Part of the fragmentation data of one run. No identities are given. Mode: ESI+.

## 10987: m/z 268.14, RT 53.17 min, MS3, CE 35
212.0969,1.000;252.1421,0.098;185.1914,0.070

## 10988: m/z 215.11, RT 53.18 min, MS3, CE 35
155.0451,1.000;197.0915,0.212;196.1636,0.125;167.4083,0.073

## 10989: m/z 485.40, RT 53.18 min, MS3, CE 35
323.4113,1.000;235.1295,0.905;220.2199,0.635;304.6808,0.315;249.1998,0.260;305.8337,0.244;349.5523,0.241;346.2249,0.238;308.3239,0.230;221.2021,0.181
468.5004,0.179;309.3515,0.128;310.2967,0.103;398.9790,0.088

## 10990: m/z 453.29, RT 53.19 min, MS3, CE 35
156.0264,1.000;291.3081,0.989;220.1143,0.734;342.6013,0.674;233.3806,0.584;292.2821,0.441;449.2246,0.412;219.2439,0.325

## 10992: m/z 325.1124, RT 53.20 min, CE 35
288.9818,1.000;268.1795,0.829;269.1600,0.466;307.0707,0.345;270.9774,0.259;163.0393,0.159;258.8317,0.099;252.8733,0.089;258.2281,0.062;288.3065,0.061
234.8991,0.042;223.0818,0.042

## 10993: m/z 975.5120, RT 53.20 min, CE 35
834.4365,1.000;957.2584,0.527;846.1442,0.410;723.2973,0.188;590.2325,0.166;739.3216,0.100

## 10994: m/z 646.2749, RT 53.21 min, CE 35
485.3771,1.000;453.3392,0.391;484.3892,0.360;452.4675,0.155;467.2826,0.129;628.4356,0.083;466.2736,0.072;629.3046,0.046;259.3134,0.034

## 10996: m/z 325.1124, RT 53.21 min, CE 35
269.2147,1.000;290.0144,0.699;272.0157,0.359;270.0477,0.283;268.3339,0.212;259.8494,0.204;285.1895,0.174;253.9671,0.139;280.2102,0.129;308.1299,0.127
152.9551,0.107;298.2133,0.075;145.9740,0.064;258.7989,0.058;120.9802,0.048;165.1386,0.039

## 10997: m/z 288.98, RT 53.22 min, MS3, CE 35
247.4084,1.000;223.1839,0.448;253.3109,0.359;261.2697,0.293;271.2377,0.204;211.0666,0.159;243.0751,0.140;270.4959,0.094;240.9054,0.090

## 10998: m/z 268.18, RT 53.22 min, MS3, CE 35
212.1633,1.000;183.9757,0.164

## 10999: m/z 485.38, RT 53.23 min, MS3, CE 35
233.9442,1.000;323.2145,0.830;220.1348,0.778;221.2462,0.746;467.4654,0.688;468.3683,0.674;178.0445,0.630;235.2331,0.604;145.1101,0.501;309.4086,0.374
162.2654,0.274;308.3936,0.144

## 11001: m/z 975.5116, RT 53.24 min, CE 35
953.4260,1.000;644.6119,0.374;364.6816,0.302;418.2770,0.231;855.3516,0.196

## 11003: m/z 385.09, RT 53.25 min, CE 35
295.0694,1.000;325.1035,0.986;367.1710,0.967;277.0258,0.536;259.0930,0.330;349.2466,0.256;306.9666,0.163;312.8553,0.121;303.2965,0.100;234.8883,0.087
247.2809,0.086;337.0159,0.072;293.2643,0.070;340.4162,0.067;320.1761,0.056;315.0908,0.055;265.0042,0.053;136.1697,0.052;223.0492,0.049;282.7115,0.041
214.1756,0.033;271.0290,0.032

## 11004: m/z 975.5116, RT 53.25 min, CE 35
941.7767,1.000;923.3323,0.666;915.2134,0.377;471.2557,0.256

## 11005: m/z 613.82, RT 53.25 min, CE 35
583.5708,1.000;310.0745,0.468;436.4339,0.379;595.0764,0.364;604.6315,0.331;450.4533,0.324;411.2548,0.263;323.1487,0.256;596.2017,0.242;523.5149,0.222
493.4651,0.222;407.4814,0.207;395.6561,0.194;605.3081,0.177;460.2838,0.174;485.3165,0.160;501.2790,0.159;558.4067,0.152;265.7920,0.151;337.3592,0.137
292.1375,0.136;498.5045,0.110

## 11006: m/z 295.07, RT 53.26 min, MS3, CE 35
276.9785,1.000;259.0455,0.368;193.0942,0.106

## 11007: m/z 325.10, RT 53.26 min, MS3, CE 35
264.7900,1.000;235.0069,0.409;307.2328,0.353

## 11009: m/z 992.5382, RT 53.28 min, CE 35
477.8017,1.000

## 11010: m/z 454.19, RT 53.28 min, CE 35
436.3022,1.000;392.3928,0.049

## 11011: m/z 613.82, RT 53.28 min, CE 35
378.1968,1.000;596.4349,0.902;451.2959,0.833;583.8561,0.718;595.3505,0.673;417.3928,0.531;452.4156,0.518;520.7356,0.446;392.2197,0.338;510.0500,0.306
523.6116,0.292;250.8406,0.249;564.9240,0.243;233.8118,0.231;438.8192,0.225;433.4941,0.215;464.4599,0.204;261.2841,0.190;355.2897,0.180;424.2888,0.180
337.1383,0.171;248.1012,0.160

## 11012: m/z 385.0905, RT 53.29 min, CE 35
294.9368,1.000;367.1778,0.984;325.0883,0.917;276.9974,0.445;349.0553,0.307;331.1551,0.197;259.1779,0.141;293.7738,0.096;224.1015,0.061;341.2905,0.057
271.0815,0.048;311.1230,0.046;306.8958,0.042;353.4138,0.040;290.2582,0.040;279.9806,0.039;300.7655,0.038;214.2208,0.037;268.2895,0.037;245.3111,0.033

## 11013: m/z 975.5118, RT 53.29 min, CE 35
578.5041,1.000

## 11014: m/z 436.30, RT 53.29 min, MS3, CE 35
374.2079,1.000;418.2885,0.867;392.2570,0.683;348.3138,0.655;390.3012,0.427;346.3915,0.259;372.2950,0.223;330.1350,0.155;378.5366,0.104;356.1606,0.069
408.3333,0.068;158.0044,0.065;349.5629,0.052;238.2713,0.045

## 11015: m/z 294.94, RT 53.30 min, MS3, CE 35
277.0235,1.000;144.8579,0.263;265.1681,0.202

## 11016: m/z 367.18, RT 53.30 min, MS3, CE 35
348.9193,1.000;337.0516,0.358;349.5252,0.146;319.2930,0.114;257.1857,0.078;307.0542,0.077;267.3358,0.063;279.3430,0.063;330.8930,0.041;276.9303,0.031

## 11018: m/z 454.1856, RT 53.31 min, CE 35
436.3058,1.000;418.2768,0.052;392.3444,0.047

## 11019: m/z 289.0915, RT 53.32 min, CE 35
271.0715,1.000;243.2680,0.319;126.9312,0.171;152.9317,0.165;261.0057,0.065;253.1206,0.055;235.0214,0.047;195.1667,0.045;241.0474,0.041

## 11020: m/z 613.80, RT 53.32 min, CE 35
553.4520,1.000;593.1147,0.658;461.1320,0.449;449.3433,0.397;552.5339,0.338;595.5046,0.325;511.2491,0.262;443.2380,0.219;436.4355,0.099

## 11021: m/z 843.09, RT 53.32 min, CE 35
783.9869,1.000;771.1714,0.496;815.8438,0.180;709.1284,0.148;825.6642,0.143;587.3267,0.128;517.9122,0.065;578.2443,0.058;710.3798,0.058;426.8247,0.037

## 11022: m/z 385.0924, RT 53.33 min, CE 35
366.9471,1.000;294.9800,0.873;324.9684,0.519;349.0829,0.488;277.0759,0.311;259.1232,0.099;330.8831,0.098;306.8907,0.062;336.7761,0.057;355.1560,0.054
326.1590,0.054;356.1473,0.032

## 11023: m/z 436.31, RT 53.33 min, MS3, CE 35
418.2892,1.000;392.2794,0.907;374.2174,0.784;390.3345,0.672;348.2829,0.566;356.2388,0.300;330.2838,0.232;346.2608,0.179;400.1185,0.161;372.3828,0.091
408.1901,0.088;366.3571,0.055;344.3464,0.051;203.3818,0.050;342.2659,0.041;376.1573,0.038;359.2977,0.036;158.1762,0.036;287.3695,0.033;354.6613,0.033

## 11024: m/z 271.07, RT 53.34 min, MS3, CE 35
243.1473,1.000;253.2194,0.101;149.1196,0.048;205.0186,0.039;214.8164,0.039;227.3771,0.033

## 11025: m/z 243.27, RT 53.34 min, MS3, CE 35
215.1135,1.000;148.9613,0.484;185.2061,0.073;200.8859,0.054

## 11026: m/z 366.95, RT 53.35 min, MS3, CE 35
349.1345,1.000;244.0281,0.390;277.0731,0.180;283.2216,0.174;307.1423,0.114;319.0365,0.066;337.2391,0.060

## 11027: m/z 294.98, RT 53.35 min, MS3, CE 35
277.0605,1.000;265.0570,0.356;267.0607,0.076;259.1916,0.061;247.1133,0.058

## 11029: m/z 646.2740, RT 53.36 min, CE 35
484.2704,1.000;452.4667,0.225;466.3579,0.155

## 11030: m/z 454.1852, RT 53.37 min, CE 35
436.2959,1.000;392.3803,0.049;418.1140,0.031

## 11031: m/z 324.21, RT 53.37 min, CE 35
268.2381,1.000;212.1153,0.065

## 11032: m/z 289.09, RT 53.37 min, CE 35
271.1677,1.000;126.9687,0.276;243.2048,0.247;153.0593,0.210;280.2286,0.104;253.2328,0.097;207.0462,0.095;208.0678,0.094;195.1064,0.058;198.9326,0.049

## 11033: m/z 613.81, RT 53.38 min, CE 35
596.3081,1.000;604.8897,0.603;595.2186,0.477;582.7290,0.415;450.2579,0.379;578.2925,0.286;436.9020,0.221;378.2573,0.186;452.2248,0.183;570.0454,0.177
511.3235,0.134;417.9924,0.125;383.9285,0.124;576.4486,0.124;449.2375,0.122;444.3798,0.121;585.3305,0.115;435.8851,0.115;569.3641,0.115;392.4594,0.112
559.1718,0.112;385.0832,0.108

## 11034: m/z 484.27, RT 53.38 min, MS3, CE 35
322.2766,1.000;308.1830,0.856;234.2417,0.778;220.1079,0.547;467.4319,0.405;305.3985,0.180;466.2472,0.179;177.0320,0.179;290.3004,0.148;172.2179,0.104
248.3751,0.089;163.1377,0.086;413.1371,0.081;334.3456,0.049;333.2807,0.046;206.3216,0.046;348.2444,0.042

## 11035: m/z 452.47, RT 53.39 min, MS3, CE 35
289.9568,1.000;220.0493,0.837;219.0864,0.287;291.4088,0.097

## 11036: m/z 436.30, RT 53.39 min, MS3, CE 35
392.2838,1.000;374.2883,0.854;418.2616,0.822;348.2990,0.437;390.1892,0.421;356.3834,0.200;330.3807,0.193;282.2094,0.071;346.2582,0.061;400.3820,0.058
372.3736,0.042;376.3683,0.036;328.0596,0.033

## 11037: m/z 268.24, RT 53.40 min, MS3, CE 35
212.0947,1.000;252.3004,0.035

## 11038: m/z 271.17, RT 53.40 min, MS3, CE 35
242.9805,1.000;253.0464,0.174;148.9168,0.048;222.9915,0.037

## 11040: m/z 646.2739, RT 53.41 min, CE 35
484.3025,1.000;466.4210,0.216;452.3647,0.136;470.3827,0.044

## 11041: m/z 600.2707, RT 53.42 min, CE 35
438.3619,1.000;436.3634,0.986;454.3618,0.922;582.4954,0.170;420.3148,0.120;564.1360,0.080;509.9139,0.044;569.5047,0.030

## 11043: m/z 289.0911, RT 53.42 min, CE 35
271.0883,1.000;243.0974,0.416;127.0248,0.227;152.9651,0.186;253.0038,0.129;280.1068,0.090;144.9754,0.058;228.8901,0.052;267.9879,0.051;241.2775,0.048
190.9491,0.046;196.9745,0.045;223.0063,0.040;199.0319,0.036;143.1886,0.035

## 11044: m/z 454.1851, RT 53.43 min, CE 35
437.2125,1.000;436.2484,0.902;393.3588,0.108;392.3724,0.064;418.1376,0.055;418.9561,0.040

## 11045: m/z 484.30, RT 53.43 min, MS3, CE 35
234.1620,1.000;220.1271,0.695;322.2610,0.593;308.3679,0.333;467.3974,0.247;177.1527,0.133;334.3629,0.125;251.1739,0.121;290.0766,0.106;291.3002,0.078
466.3157,0.071;162.8945,0.064;248.1483,0.060;346.8319,0.054;264.9716,0.053;348.3979,0.051;145.1742,0.039

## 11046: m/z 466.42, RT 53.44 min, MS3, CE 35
427.5020,1.000;291.3117,0.638;305.6805,0.555;304.9194,0.536;233.1229,0.470;234.3434,0.316;220.2299,0.314;451.0396,0.289;295.0656,0.223;219.0064,0.209
247.3421,0.119;218.0077,0.052

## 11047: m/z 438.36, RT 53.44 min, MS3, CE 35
204.1580,1.000;292.3358,0.782;422.0503,0.208;317.5042,0.192;350.4189,0.190;202.9523,0.112;420.1609,0.085;274.3598,0.066;275.4288,0.054;337.9252,0.046

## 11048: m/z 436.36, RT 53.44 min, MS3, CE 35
219.2481,1.000;291.1532,0.966;203.4823,0.512;220.2057,0.459;275.2033,0.414;217.1491,0.369;144.8658,0.239;233.0908,0.232;366.3443,0.158;274.2348,0.143
201.0479,0.141;157.1190,0.089;162.8835,0.084;204.4117,0.065;290.2383,0.049

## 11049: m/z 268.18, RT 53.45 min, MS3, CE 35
212.0983,1.000;252.1645,0.053

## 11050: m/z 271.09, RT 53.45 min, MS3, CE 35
243.0679,1.000;253.3091,0.118;227.1022,0.066;149.0954,0.065;108.7995,0.049;179.0965,0.048;152.8676,0.042;188.9119,0.040

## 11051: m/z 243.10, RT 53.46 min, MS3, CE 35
149.0518,1.000

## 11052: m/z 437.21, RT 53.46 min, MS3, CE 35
375.4219,1.000;393.2630,0.845;419.2504,0.845;349.3055,0.534;391.2323,0.438;374.6849,0.211;331.3416,0.202;357.2006,0.192;373.5382,0.104;348.3238,0.067
157.9559,0.055;347.3892,0.054;418.2426,0.032;146.0621,0.032;351.2305,0.031

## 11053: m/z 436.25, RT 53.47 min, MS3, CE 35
418.2650,1.000;374.2823,0.826;392.3012,0.576;348.2564,0.486;390.3128,0.422;356.2584,0.128;330.2332,0.117;346.3114,0.098;393.1607,0.098;328.2941,0.084
372.2979,0.077;288.0492,0.038

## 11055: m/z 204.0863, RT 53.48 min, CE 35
167.9154,1.000;113.8933,0.755;185.9754,0.389;137.9766,0.303;125.9330,0.256;155.9611,0.252;95.9169,0.185;143.9884,0.182;150.0055,0.080;127.0005,0.035

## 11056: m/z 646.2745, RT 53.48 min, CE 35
484.3715,1.000;452.3342,0.173;466.4313,0.150

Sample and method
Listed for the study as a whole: food metagenome, blank sample
Mass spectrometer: LTQ-FT (Thermo Fisher Scientific)
Run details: organism: food metagenome; food: Honey
Project: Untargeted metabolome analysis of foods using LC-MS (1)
